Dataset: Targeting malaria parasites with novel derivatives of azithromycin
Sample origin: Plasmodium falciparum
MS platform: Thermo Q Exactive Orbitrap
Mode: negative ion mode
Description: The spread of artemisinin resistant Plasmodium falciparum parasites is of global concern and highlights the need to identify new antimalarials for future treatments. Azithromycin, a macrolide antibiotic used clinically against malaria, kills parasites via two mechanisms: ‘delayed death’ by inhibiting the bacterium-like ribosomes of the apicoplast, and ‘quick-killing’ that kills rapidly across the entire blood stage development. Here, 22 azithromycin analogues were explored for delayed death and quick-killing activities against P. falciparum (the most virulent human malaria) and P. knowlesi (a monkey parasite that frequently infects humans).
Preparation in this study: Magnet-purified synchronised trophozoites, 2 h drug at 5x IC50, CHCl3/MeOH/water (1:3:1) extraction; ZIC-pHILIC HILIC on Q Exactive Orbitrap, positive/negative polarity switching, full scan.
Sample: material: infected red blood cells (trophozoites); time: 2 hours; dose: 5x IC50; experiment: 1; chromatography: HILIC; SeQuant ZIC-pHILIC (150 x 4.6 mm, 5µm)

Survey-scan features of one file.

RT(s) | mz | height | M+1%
998 | 754.569 | 6.2e4 | -
999 | 346.126 | 2.3e5 | -
1001 | 738.594 | 5.8e4 | -
1001 | 740.588 | 3.7e4 | -
1002 | 94.981 | 1.8e5 | -
1002 | 184.002 | 1.3e5 | -
1002 | 602.661 | 7.7e4 | -
1002 | 620.630 | 4.3e4 | -
1002 | 347.130 | 4.1e4 | -
1002 | 474.754 | 3.8e4 | -
1002 | 604.656 | 3.6e4 | -
1003 | 282.021 | 9.1e4 | 24
1003 | 484.702 | 3.6e4 | -
1005 | 603.004 | 7.2e4 | -
1006 | 408.769 | 1.4e5 | -
1006 | 618.635 | 8.3e4 | -
1006 | 482.703 | 8.1e4 | -
1006 | 446.723 | 6.2e4 | -
1006 | 582.663 | 6.1e4 | -
1006 | 374.793 | 5.2e4 | -
1006 | 640.615 | 4.8e4 | -
1007 | 372.794 | 1.7e5 | -
1007 | 328.805 | 7.4e4 | -
1007 | 410.770 | 4.6e4 | -
1008 | 154.916 | 2.3e5 | -
1008 | 198.906 | 2.1e5 | -
1008 | 234.882 | 1.6e5 | -
1008 | 428.774 | 8.9e4 | -
1008 | 656.592 | 5.2e4 | -
1008 | 544.707 | 4.9e4 | -
1008 | 776.550 | 4.4e4 | -
1008 | 620.621 | 4.1e4 | -
1008 | 156.914 | 3.8e4 | -
1009 | 162.948 | 1.6e5 | -
1009 | 274.836 | 9.9e4 | -
1009 | 224.166 | 8.6e4 | -
1009 | 169.098 | 4.3e4 | -
1009 | 217.120 | 3.9e4 | -
1009 | 524.700 | 3.8e4 | -
1010 | 466.728 | 7.4e4 | -
1010 | 348.807 | 7.1e4 | -
1010 | 261.138 | 5.6e4 | -
1010 | 546.680 | 5.1e4 | -
1010 | 530.707 | 4.1e4 | -
1011 | 472.750 | 6.7e4 | -
1011 | 430.751 | 6.5e4 | -
1011 | 319.044 | 3.8e4 | -
1012 | 362.051 | 1.6e5 | -
1012 | 298.862 | 7.0e4 | -
1012 | 364.781 | 6.6e4 | -
1012 | 410.746 | 4.5e4 | -
1012 | 679.504 | 3.7e4 | -
1013 | 189.052 | 2.3e5 | 8
1013 | 118.958 | 2.0e5 | -
1013 | 260.906 | 1.2e5 | -
1013 | 508.726 | 7.4e4 | -
1013 | 288.157 | 6.9e4 | -
1013 | 494.730 | 3.6e4 | -
1013 | 522.694 | 3.6e4 | -
1014 | 94.981 | 2.1e5 | -
1014 | 161.953 | 6.1e4 | -
1015 | 192.890 | 9.9e4 | -
1015 | 238.860 | 8.9e4 | -
1015 | 436.774 | 4.4e4 | -
1017 | 172.926 | 4.6e4 | -
1018 | 744.075 | 4.0e4 | -
1019 | 309.507 | 7.7e4 | 22
1019 | 398.819 | 4.1e4 | -
1020 | 840.047 | 3.6e4 | -
1021 | 780.024 | 5.3e4 | 33
1022 | 835.042 | 6.3e4 | 29
1023 | 336.818 | 9.4e4 | -
1023 | 275.089 | 6.8e4 | -
1023 | 277.033 | 5.2e4 | -
1023 | 440.133 | 5.1e4 | -
1023 | 161.046 | 4.9e4 | -
1023 | 128.036 | 4.6e4 | -
1023 | 490.307 | 4.5e4 | -
1023 | 432.912 | 4.0e4 | -
1023 | 531.255 | 3.9e4 | -
1024 | 425.081 | 6.7e4 | 21
1024 | 741.504 | 4.9e4 | -
1024 | 492.932 | 3.5e4 | -
1025 | 357.000 | 1.0e5 | -
1025 | 533.254 | 3.6e4 | -
1026 | 394.956 | 9.2e4 | -
1027 | 489.304 | 1.6e5 | -
1030 | 492.753 | 3.9e4 | -
1032 | 456.777 | 4.8e4 | -
1035 | 358.799 | 4.2e4 | -
1035 | 420.800 | 3.6e4 | -
1036 | 312.831 | 9.5e4 | -
1036 | 356.820 | 9.1e4 | -
1036 | 392.797 | 7.1e4 | -
1037 | 394.775 | 6.0e4 | -
1037 | 566.684 | 4.3e4 | -
1038 | 320.845 | 6.0e4 | -
1038 | 155.066 | 4.0e4 | -
1039 | 402.995 | 2.5e5 | -
1039 | 276.854 | 8.2e4 | -
